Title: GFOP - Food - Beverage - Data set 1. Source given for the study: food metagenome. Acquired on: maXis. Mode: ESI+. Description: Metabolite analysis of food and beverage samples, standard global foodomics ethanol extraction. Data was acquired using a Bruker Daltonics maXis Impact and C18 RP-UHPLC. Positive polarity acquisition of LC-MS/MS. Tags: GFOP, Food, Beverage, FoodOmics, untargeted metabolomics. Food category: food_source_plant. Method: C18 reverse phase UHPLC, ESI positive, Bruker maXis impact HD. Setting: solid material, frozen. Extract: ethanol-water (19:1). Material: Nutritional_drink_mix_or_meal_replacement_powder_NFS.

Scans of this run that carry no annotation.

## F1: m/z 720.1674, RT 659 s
Product m/z | RelativeIntensity
99.0810 | 50
108.0859 | 48
117.0915 | 96
157.1049 | 48
157.1226 | 82
175.1319 | 100
177.1165 | 38
233.1734 | 50
389.2477 | 46
447.2922 | 38
505.3351 | 40
563.3729 | 46
675.1817 | 38
675.4354 | 45

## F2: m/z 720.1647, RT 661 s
Product m/z | RelativeIntensity
117.0910 | 100
133.0855 | 61
157.1209 | 43
175.1333 | 98
177.1136 | 37
233.1747 | 51
389.2552 | 42
403.2478 | 39
447.2951 | 66
496.3259 | 39
563.3753 | 63
675.1869 | 51
675.6924 | 59
679.4549 | 41

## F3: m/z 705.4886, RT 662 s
Product m/z | RelativeIntensity
99.0809 | 63
108.0853 | 95
115.0753 | 94
117.0913 | 100
157.1225 | 63
175.1326 | 68
389.2487 | 54
391.2258 | 50
447.2891 | 86
505.3323 | 56
563.3764 | 58
621.4146 | 50
664.1776 | 47
664.4239 | 49

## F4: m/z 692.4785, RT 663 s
Product m/z | RelativeIntensity
99.0794 | 37
108.0865 | 44
115.0744 | 51
117.0913 | 100
133.0851 | 49
157.1203 | 44
166.1275 | 38
175.1334 | 86
233.1738 | 43
405.2416 | 39
446.2810 | 44
447.2951 | 55
505.3289 | 52
679.4517 | 40

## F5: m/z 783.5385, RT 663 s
Product m/z | RelativeIntensity
108.0862 | 14
115.0759 | 13
117.0906 | 36
133.0844 | 16
175.1322 | 29
184.0721 | 100
233.1764 | 14
447.2885 | 17
744.4757 | 24
744.7339 | 36
744.9791 | 48
745.2341 | 16
745.4799 | 13
783.5272 | 25

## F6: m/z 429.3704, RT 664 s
Product m/z | RelativeIntensity
137.0954 | 6
149.0958 | 9
163.1124 | 13
164.0824 | 8
165.0906 | 100
166.0947 | 9
175.1121 | 7
177.0905 | 19
187.1105 | 4
191.1060 | 16
201.1251 | 4
205.1219 | 18
219.1366 | 8
429.3712 | 11

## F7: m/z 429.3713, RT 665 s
Product m/z | RelativeIntensity
137.0934 | 7
149.0959 | 14
163.1123 | 16
164.0835 | 9
165.0907 | 100
166.0941 | 12
175.1108 | 5
177.0904 | 14
191.1066 | 10
205.1213 | 23
206.1252 | 5
219.1380 | 8
233.1523 | 5
429.3714 | 14

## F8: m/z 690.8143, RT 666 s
Product m/z | RelativeIntensity
115.0745 | 77
117.0900 | 92
133.0881 | 46
157.1259 | 55
175.1298 | 54
389.2494 | 58
409.2668 | 51
446.2827 | 54
447.2886 | 76
504.3222 | 54
505.3344 | 100
563.3715 | 57
621.4136 | 51
679.4467 | 72

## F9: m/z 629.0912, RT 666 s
Product m/z | RelativeIntensity
157.1017 | 3
175.1319 | 3
371.2399 | 3
380.2472 | 4
389.2469 | 8
409.2681 | 4
438.2832 | 4
447.2875 | 8
467.3066 | 3
505.3323 | 5
563.3719 | 5
621.4099 | 6
627.4085 | 4
629.0892 | 100

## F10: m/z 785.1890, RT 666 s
Product m/z | RelativeIntensity
115.0748 | 6
117.0909 | 9
157.1220 | 8
175.1333 | 8
177.1144 | 6
184.0724 | 27
527.3317 | 5
744.4779 | 10
744.7293 | 17
744.9812 | 17
745.2333 | 10
745.4842 | 8
783.5357 | 11
785.1860 | 100

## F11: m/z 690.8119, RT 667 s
Product m/z | RelativeIntensity
99.0800 | 66
117.0912 | 100
133.0845 | 65
157.1200 | 59
175.1330 | 85
177.1142 | 44
233.1738 | 65
405.2463 | 46
417.2607 | 45
447.2897 | 85
505.3279 | 71
579.3658 | 48
621.4107 | 51
679.4607 | 64

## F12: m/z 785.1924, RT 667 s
Product m/z | RelativeIntensity
115.0750 | 5
117.0910 | 11
175.1334 | 10
184.0725 | 25
393.2083 | 5
447.2873 | 5
563.3716 | 6
621.4123 | 6
744.4823 | 8
744.7310 | 13
744.9833 | 7
745.2294 | 8
783.5319 | 7
785.1857 | 100

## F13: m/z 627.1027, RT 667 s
Product m/z | RelativeIntensity
117.0889 | 5
380.2450 | 7
389.2492 | 6
438.2867 | 5
447.2890 | 8
467.3102 | 5
505.3298 | 6
525.3472 | 5
542.0056 | 10
563.3771 | 8
621.4166 | 5
623.0281 | 9
624.0292 | 100
625.0308 | 13

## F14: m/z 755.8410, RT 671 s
Product m/z | RelativeIntensity
117.0908 | 5
133.0843 | 4
175.1331 | 6
409.2616 | 4
447.2879 | 5
454.2806 | 4
679.4565 | 4
711.4562 | 9
711.7083 | 9
711.9583 | 11
712.2165 | 7
712.4572 | 4
737.5021 | 4
755.8366 | 100

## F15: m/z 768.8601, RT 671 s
Product m/z | RelativeIntensity
117.0891 | 71
157.1212 | 49
175.1316 | 63
233.1761 | 53
313.1953 | 48
380.2478 | 60
389.2442 | 60
438.2851 | 66
447.2869 | 100
505.3248 | 83
563.3632 | 76
621.4052 | 72
679.4554 | 56
737.4942 | 96

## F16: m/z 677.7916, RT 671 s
Product m/z | RelativeIntensity
117.0929 | 5
175.1312 | 4
389.2535 | 5
395.2483 | 4
419.2570 | 4
447.2830 | 4
621.4207 | 4
674.9346 | 19
675.1870 | 16
675.4354 | 16
675.6919 | 11
675.9450 | 6
676.2004 | 4
677.7883 | 100

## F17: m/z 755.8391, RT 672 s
Product m/z | RelativeIntensity
115.0757 | 3
117.0904 | 6
175.1309 | 5
184.0741 | 5
447.2916 | 6
454.2806 | 4
512.3221 | 5
621.4108 | 5
711.4578 | 8
711.7108 | 11
711.9606 | 11
712.2114 | 6
737.5034 | 4
755.8349 | 100

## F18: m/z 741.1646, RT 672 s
Product m/z | RelativeIntensity
99.0821 | 4
117.0908 | 10
133.0854 | 4
175.1333 | 5
438.2828 | 4
599.4988 | 7
600.4990 | 4
679.4630 | 4
700.4522 | 11
700.7026 | 12
700.9532 | 5
701.2032 | 5
737.4865 | 4
741.1592 | 100

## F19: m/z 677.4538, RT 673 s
Product m/z | RelativeIntensity
389.2472 | 6
419.2613 | 6
438.2859 | 6
447.2932 | 5
505.3275 | 8
511.3286 | 6
563.3680 | 7
621.4109 | 6
674.9349 | 19
675.1857 | 31
675.4395 | 22
675.6874 | 15
675.9433 | 6
677.4517 | 100

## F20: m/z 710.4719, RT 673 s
Product m/z | RelativeIntensity
117.0910 | 45
133.0826 | 100
144.0749 | 58
166.0911 | 60
175.1330 | 51
188.1041 | 49
432.2674 | 40
505.3108 | 50
534.3391 | 41
569.3132 | 50
707.1422 | 69
707.4758 | 90
707.9535 | 45
708.4830 | 62

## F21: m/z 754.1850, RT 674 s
Product m/z | RelativeIntensity
117.0921 | 83
175.1330 | 45
425.2594 | 57
438.2830 | 45
447.2896 | 70
454.2825 | 51
505.3325 | 50
563.3715 | 56
621.4203 | 49
679.4554 | 51
711.4551 | 74
711.7136 | 100
711.9600 | 86
712.2112 | 70

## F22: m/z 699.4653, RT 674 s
Product m/z | RelativeIntensity
115.0773 | 36
117.0915 | 100
133.0875 | 47
157.1178 | 46
175.1297 | 45
188.0973 | 34
353.2061 | 40
390.2330 | 34
432.2746 | 41
475.3056 | 46
548.8439 | 35
562.3593 | 35
563.3638 | 55
629.3899 | 46

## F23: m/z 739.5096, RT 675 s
Product m/z | RelativeIntensity
117.0906 | 100
175.1324 | 39
403.2525 | 37
409.2668 | 52
432.2629 | 36
461.2857 | 42
490.3105 | 39
519.3297 | 45
679.4591 | 43
700.4534 | 65
700.7034 | 79
700.9590 | 54
701.2100 | 39
737.4960 | 49

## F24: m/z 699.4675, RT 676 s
Product m/z | RelativeIntensity
117.0895 | 64
133.0847 | 100
157.1207 | 37
175.1315 | 61
177.1116 | 32
418.2482 | 37
461.2842 | 37
504.3266 | 45
622.3889 | 32
678.6297 | 55
696.1274 | 38
696.8002 | 67
697.1346 | 56
697.4681 | 43

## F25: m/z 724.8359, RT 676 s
Product m/z | RelativeIntensity
108.0868 | 27
117.0908 | 41
389.2499 | 20
438.2856 | 27
439.2823 | 24
447.2930 | 32
449.2710 | 23
555.3567 | 25
563.3716 | 23
681.4307 | 20
722.4640 | 62
722.7186 | 100
722.9671 | 61
723.2201 | 36

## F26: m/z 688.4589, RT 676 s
Product m/z | RelativeIntensity
89.0601 | 84
115.0759 | 75
117.0898 | 96
133.0847 | 93
144.0768 | 78
175.1313 | 80
389.2287 | 59
439.2808 | 72
468.2980 | 60
476.2913 | 67
564.3699 | 58
685.4326 | 100
685.9493 | 84
686.4439 | 71

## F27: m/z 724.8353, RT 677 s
Product m/z | RelativeIntensity
117.0916 | 63
175.1332 | 55
186.1256 | 37
389.2485 | 38
410.2597 | 48
447.2946 | 55
468.2961 | 38
505.3277 | 47
563.3745 | 46
679.4512 | 45
722.4609 | 60
722.7184 | 100
722.9700 | 92
723.2222 | 51

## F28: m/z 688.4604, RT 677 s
Product m/z | RelativeIntensity
117.0914 | 100
133.0856 | 79
144.0756 | 46
175.1339 | 48
177.1147 | 74
374.2340 | 47
447.2776 | 45
475.2977 | 55
505.3146 | 52
592.3806 | 52
651.4109 | 45
683.4173 | 44
686.1988 | 61
686.4581 | 69

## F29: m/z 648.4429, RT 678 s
Product m/z | RelativeIntensity
117.0900 | 4
175.1317 | 4
233.1744 | 4
380.2414 | 5
389.2504 | 6
409.2663 | 5
438.2884 | 6
447.2924 | 7
467.3074 | 5
496.3296 | 5
505.3358 | 4
563.3679 | 6
621.4155 | 6
648.4362 | 100

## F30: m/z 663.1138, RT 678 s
Product m/z | RelativeIntensity
117.0907 | 5
133.0837 | 3
233.1749 | 4
380.2469 | 4
409.2614 | 4
438.2831 | 4
447.2920 | 4
467.3050 | 3
491.3181 | 3
505.3288 | 5
563.3739 | 7
607.4045 | 4
621.4183 | 4
663.1127 | 100

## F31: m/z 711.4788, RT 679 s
Product m/z | RelativeIntensity
117.0914 | 6
175.1335 | 5
438.2894 | 3
446.2826 | 4
447.2935 | 6
475.3040 | 6
505.3286 | 6
562.3692 | 4
563.3811 | 4
621.4126 | 5
667.6812 | 4
667.9409 | 5
679.4532 | 4
711.4743 | 100

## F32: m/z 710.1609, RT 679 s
Product m/z | RelativeIntensity
117.0920 | 79
175.1344 | 91
347.2015 | 56
389.2509 | 89
409.2656 | 57
417.2650 | 58
438.2841 | 66
446.2832 | 68
447.2880 | 83
504.3268 | 73
505.3337 | 100
563.3736 | 70
621.4164 | 89
679.4541 | 69

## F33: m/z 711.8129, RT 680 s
Product m/z | RelativeIntensity
115.0759 | 3
117.0907 | 7
175.1369 | 3
388.2422 | 3
389.2496 | 5
409.2664 | 4
417.2624 | 3
438.2861 | 4
447.2924 | 5
505.3362 | 4
563.3679 | 3
621.4162 | 4
679.4615 | 3
711.8112 | 100

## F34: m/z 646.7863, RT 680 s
Product m/z | RelativeIntensity
117.0903 | 56
157.1036 | 52
175.1336 | 83
186.1249 | 43
313.1959 | 47
371.2368 | 43
380.2471 | 64
389.2483 | 100
438.2868 | 84
447.2922 | 98
467.3059 | 54
505.3333 | 92
563.3719 | 63
621.4194 | 90

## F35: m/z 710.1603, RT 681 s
Product m/z | RelativeIntensity
117.0916 | 94
175.1323 | 100
233.1742 | 54
389.2512 | 75
405.2411 | 56
438.2907 | 61
447.2908 | 84
467.3076 | 70
475.3031 | 60
505.3324 | 85
563.3718 | 69
621.4189 | 82
637.4003 | 57
667.6840 | 57

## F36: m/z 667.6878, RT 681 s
Product m/z | RelativeIntensity
117.0918 | 4
133.0867 | 7
144.0783 | 4
389.2286 | 4
447.2822 | 6
461.2886 | 4
491.3009 | 4
563.3614 | 4
607.3890 | 3
629.4114 | 4
648.1053 | 5
664.0985 | 3
664.4595 | 5
667.6852 | 100

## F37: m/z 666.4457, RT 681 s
Product m/z | RelativeIntensity
133.0850 | 12
177.1112 | 10
388.2416 | 9
475.3019 | 11
490.3094 | 9
534.3361 | 9
563.3519 | 9
585.3751 | 11
662.7766 | 56
663.1102 | 100
663.4458 | 81
663.7829 | 32
664.1191 | 16
664.4481 | 14

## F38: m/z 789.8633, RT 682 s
Product m/z | RelativeIntensity
117.0914 | 6
157.1219 | 3
184.0732 | 6
438.2853 | 4
447.2794 | 4
505.3264 | 4
563.3633 | 4
679.4512 | 3
747.9814 | 6
748.2335 | 12
748.4865 | 11
748.7331 | 7
748.9892 | 3
789.8592 | 100

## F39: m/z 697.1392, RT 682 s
Product m/z | RelativeIntensity
117.0932 | 6
175.1338 | 8
186.1250 | 4
351.2247 | 4
380.2410 | 4
395.2537 | 4
438.2926 | 4
447.2883 | 6
467.3078 | 4
477.3069 | 3
563.3690 | 5
621.4103 | 4
679.4590 | 5
697.1362 | 100

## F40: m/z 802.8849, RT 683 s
Product m/z | RelativeIntensity
117.0922 | 100
175.1353 | 64
389.2460 | 50
447.2911 | 57
498.3058 | 63
505.3293 | 51
556.3478 | 49
563.3703 | 60
621.4133 | 64
737.5019 | 52
758.9913 | 63
759.2409 | 55
759.4886 | 75
795.5424 | 57

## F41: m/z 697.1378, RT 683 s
Product m/z | RelativeIntensity
117.0902 | 4
175.1329 | 5
371.2406 | 4
380.2427 | 4
389.2514 | 5
409.2654 | 4
447.2917 | 7
467.3071 | 3
477.3036 | 4
482.3153 | 4
496.3274 | 4
505.3344 | 4
563.3765 | 4
697.1356 | 100

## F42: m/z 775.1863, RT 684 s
Product m/z | RelativeIntensity
117.0908 | 6
175.1324 | 4
389.2504 | 3
425.2587 | 3
438.2900 | 4
447.2875 | 3
621.4222 | 4
679.4553 | 3
736.9767 | 7
737.2296 | 9
737.4841 | 9
737.7274 | 4
769.4920 | 3
775.1834 | 100

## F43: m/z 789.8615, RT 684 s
Product m/z | RelativeIntensity
117.0911 | 5
133.0871 | 3
175.1328 | 4
389.2387 | 4
447.2841 | 5
476.2965 | 4
505.3223 | 5
563.3658 | 6
621.4090 | 4
737.4975 | 6
747.9849 | 4
748.2380 | 5
748.4885 | 5
789.8602 | 100

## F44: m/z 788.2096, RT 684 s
Product m/z | RelativeIntensity
117.0916 | 100
175.1320 | 71
184.0726 | 94
233.1740 | 49
389.2436 | 58
447.2855 | 78
505.3156 | 47
563.3649 | 63
621.4098 | 65
679.4559 | 67
737.4971 | 51
748.2325 | 77
748.4842 | 86
748.7359 | 60

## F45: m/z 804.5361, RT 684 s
Product m/z | RelativeIntensity
117.0915 | 6
175.1321 | 5
389.2495 | 5
393.2065 | 5
438.2864 | 5
440.2667 | 6
498.3085 | 5
563.3729 | 4
585.3724 | 5
621.4177 | 6
679.4490 | 6
737.4971 | 6
795.5336 | 6
804.5353 | 100

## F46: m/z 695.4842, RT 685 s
Product m/z | RelativeIntensity
117.0915 | 81
157.1231 | 53
380.2435 | 71
389.2533 | 54
409.2692 | 65
424.2746 | 54
438.2856 | 100
447.2889 | 77
453.2959 | 64
467.3055 | 58
482.3138 | 50
679.4590 | 81
693.2023 | 66
693.4603 | 56

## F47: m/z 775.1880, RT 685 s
Product m/z | RelativeIntensity
99.0804 | 6
117.0917 | 5
175.1333 | 5
447.2929 | 4
483.3035 | 4
505.3340 | 4
512.3259 | 4
563.3741 | 4
570.3698 | 4
736.9800 | 5
737.2269 | 7
737.4835 | 8
737.7271 | 5
775.1851 | 100

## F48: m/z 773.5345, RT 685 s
Product m/z | RelativeIntensity
117.0914 | 76
175.1334 | 43
425.2567 | 49
447.2952 | 46
483.3054 | 43
505.3362 | 51
512.3286 | 49
621.4197 | 56
679.4609 | 60
711.4514 | 38
737.2331 | 75
737.4855 | 100
769.4866 | 40
770.5042 | 56

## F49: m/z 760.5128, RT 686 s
Product m/z | RelativeIntensity
87.0434 | 3
99.0827 | 3
117.0909 | 4
175.1332 | 4
184.0739 | 5
447.2919 | 4
490.3084 | 4
519.3345 | 3
548.3546 | 3
621.4174 | 3
679.4594 | 3
715.4623 | 5
758.9850 | 3
760.5099 | 100

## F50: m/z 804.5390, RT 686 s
Product m/z | RelativeIntensity
99.0796 | 5
117.0912 | 9
175.1327 | 5
186.1241 | 5
440.2656 | 6
467.3065 | 5
498.3160 | 5
505.3301 | 5
527.3268 | 6
679.4652 | 5
737.4973 | 6
795.5425 | 5
802.8806 | 7
804.5374 | 100

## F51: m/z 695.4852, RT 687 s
Product m/z | RelativeIntensity
117.0915 | 62
389.2503 | 38
409.2633 | 37
424.2719 | 52
447.2901 | 46
453.2930 | 38
467.3060 | 33
505.3365 | 37
621.4171 | 42
679.4589 | 37
692.9540 | 64
693.2047 | 100
693.4548 | 62
693.7078 | 53

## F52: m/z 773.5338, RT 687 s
Product m/z | RelativeIntensity
117.0901 | 100
133.0865 | 75
173.0975 | 73
175.1345 | 99
351.2257 | 57
447.2923 | 78
454.2856 | 69
467.3060 | 79
505.3350 | 61
563.3736 | 58
570.3655 | 89
679.4608 | 65
737.2385 | 57
737.4899 | 99

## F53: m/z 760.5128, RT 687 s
Product m/z | RelativeIntensity
117.0907 | 4
175.1337 | 6
184.0725 | 4
233.1733 | 4
432.2703 | 4
438.2892 | 3
447.2922 | 3
519.3331 | 5
714.9598 | 3
715.2184 | 3
715.4655 | 7
737.4989 | 3
758.9903 | 5
760.5104 | 100

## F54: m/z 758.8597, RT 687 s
Product m/z | RelativeIntensity
117.0922 | 36
389.2449 | 22
409.2683 | 22
432.2694 | 30
447.2928 | 25
461.2840 | 23
490.3087 | 22
548.3515 | 24
679.4619 | 31
714.9650 | 69
715.2170 | 100
715.4725 | 78
715.7197 | 47
715.9675 | 22

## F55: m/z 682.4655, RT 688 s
Product m/z | RelativeIntensity
117.0927 | 4
175.1298 | 4
409.2657 | 3
433.2812 | 3
447.2951 | 5
467.3091 | 4
505.3353 | 6
563.3751 | 4
678.6934 | 6
678.9442 | 25
679.1954 | 12
679.4529 | 12
679.6972 | 3
682.4607 | 100

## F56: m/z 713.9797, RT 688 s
Product m/z | RelativeIntensity
87.0446 | 14
115.0749 | 18
117.0905 | 22
133.0863 | 17
175.1340 | 14
177.1124 | 13
382.2268 | 12
433.2697 | 13
505.3204 | 15
711.4758 | 100
711.7119 | 22
711.8115 | 88
711.9709 | 15
712.1486 | 71

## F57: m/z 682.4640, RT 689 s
Product m/z | RelativeIntensity
117.0914 | 4
389.2580 | 3
409.2642 | 5
431.2798 | 3
447.2932 | 4
505.3269 | 4
518.3479 | 3
563.3786 | 3
621.4149 | 3
678.6920 | 4
678.9451 | 17
679.1935 | 9
679.4540 | 7
682.4631 | 100

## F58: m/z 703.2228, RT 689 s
Product m/z | RelativeIntensity
99.0813 | 50
115.0760 | 59
117.0904 | 86
133.0848 | 73
439.2809 | 55
454.2817 | 49
490.3148 | 50
512.3243 | 89
548.3534 | 60
609.3796 | 49
700.4557 | 93
700.7073 | 100
700.9573 | 65
701.4557 | 60

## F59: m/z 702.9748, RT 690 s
Product m/z | RelativeIntensity
117.0917 | 71
133.0878 | 89
175.1314 | 63
177.1132 | 77
188.1029 | 67
446.2846 | 65
483.3070 | 86
519.3313 | 73
563.3615 | 59
621.4069 | 85
682.4594 | 72
700.4565 | 100
700.7098 | 79
701.4566 | 61

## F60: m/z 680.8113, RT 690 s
Product m/z | RelativeIntensity
117.0910 | 15
175.1339 | 13
380.2505 | 14
389.2503 | 20
431.2827 | 24
438.2852 | 26
447.2952 | 17
467.3082 | 16
491.3187 | 16
607.4014 | 21
678.4424 | 62
678.6957 | 100
678.9432 | 66
679.1988 | 49
